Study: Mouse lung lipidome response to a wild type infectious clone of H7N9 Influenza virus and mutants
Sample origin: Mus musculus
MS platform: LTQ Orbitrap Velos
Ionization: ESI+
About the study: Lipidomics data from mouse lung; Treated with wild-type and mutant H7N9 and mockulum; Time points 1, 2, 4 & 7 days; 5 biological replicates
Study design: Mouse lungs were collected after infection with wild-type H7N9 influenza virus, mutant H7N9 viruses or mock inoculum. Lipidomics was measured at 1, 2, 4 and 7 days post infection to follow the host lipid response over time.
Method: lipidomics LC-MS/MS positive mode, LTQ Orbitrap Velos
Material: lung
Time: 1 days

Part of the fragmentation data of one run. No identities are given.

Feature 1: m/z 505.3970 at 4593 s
385.350 : 7, 387.460 : 7, 405.465 : 7, 417.332 : 7, 419.408 : 7, 429.340 : 11
442.395 : 9, 445.416 : 20, 446.833 : 24, 459.445 : 9, 469.495 : 7, 470.266 : 7
487.522 : 100, 496.791 : 12

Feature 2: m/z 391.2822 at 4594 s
71.092 : 10, 113.067 : 28, 148.951 : 100, 166.978 : 23, 260.954 : 22, 279.095 : 96
373.290 : 10

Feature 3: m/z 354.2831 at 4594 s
103.061 : 100, 175.116 : 74, 337.266 : 29

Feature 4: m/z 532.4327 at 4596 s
142.032 : 4, 350.180 : 4, 391.365 : 3, 403.196 : 4, 431.055 : 4, 433.277 : 48
472.403 : 6, 474.323 : 9, 486.468 : 4, 487.361 : 10, 496.423 : 8, 497.355 : 10
514.360 : 47, 515.357 : 100

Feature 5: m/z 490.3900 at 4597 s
123.062 : 7, 360.310 : 8, 373.417 : 7, 391.266 : 100, 427.367 : 9, 430.411 : 14
431.404 : 7, 432.385 : 13, 433.385 : 8, 445.436 : 40, 454.348 : 9, 455.392 : 17
472.304 : 90, 473.326 : 42

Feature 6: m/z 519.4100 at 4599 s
253.190 : 5, 281.121 : 5, 371.182 : 4, 419.269 : 6, 420.274 : 6, 425.375 : 5
447.425 : 6, 459.415 : 11, 461.379 : 12, 483.428 : 13, 500.600 : 10, 501.451 : 100
502.332 : 17, 503.103 : 9

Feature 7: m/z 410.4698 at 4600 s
100.078 : 4, 122.990 : 1, 216.942 : 4, 278.176 : 1, 311.284 : 1, 336.267 : 1
350.227 : 4, 351.320 : 1, 352.214 : 2, 369.140 : 1, 374.411 : 1, 392.280 : 12
393.270 : 9, 410.470 : 100

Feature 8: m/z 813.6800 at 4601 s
184.009 : 100, 185.059 : 3, 628.721 : 24, 725.697 : 3, 739.437 : 3, 754.160 : 5
755.906 : 3, 794.850 : 5, 795.780 : 52, 796.721 : 7

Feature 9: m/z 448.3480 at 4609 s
85.084 : 20, 99.039 : 27, 141.046 : 79, 142.096 : 59, 143.051 : 17, 289.184 : 37
290.137 : 90, 291.099 : 100, 307.143 : 7, 308.152 : 31, 309.147 : 32, 391.397 : 9
431.418 : 65, 432.295 : 10

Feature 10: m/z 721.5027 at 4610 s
184.022 : 31, 489.514 : 14, 578.672 : 19, 591.363 : 31, 645.490 : 16, 647.449 : 31
661.453 : 100, 663.484 : 38, 665.507 : 19, 676.928 : 19, 685.537 : 14, 702.792 : 15
703.632 : 84, 704.758 : 43

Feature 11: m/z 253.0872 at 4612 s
123.146 : 3, 168.926 : 9, 193.033 : 15, 195.097 : 21, 197.074 : 3, 207.178 : 8
210.945 : 100, 217.107 : 12, 235.147 : 58, 236.137 : 5

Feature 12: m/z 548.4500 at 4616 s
305.172 : 10, 306.188 : 8, 417.417 : 9, 418.272 : 8, 448.272 : 16, 449.411 : 30
475.276 : 9, 488.281 : 22, 490.507 : 13, 503.375 : 9, 513.441 : 8, 529.660 : 13
530.501 : 100, 531.403 : 41
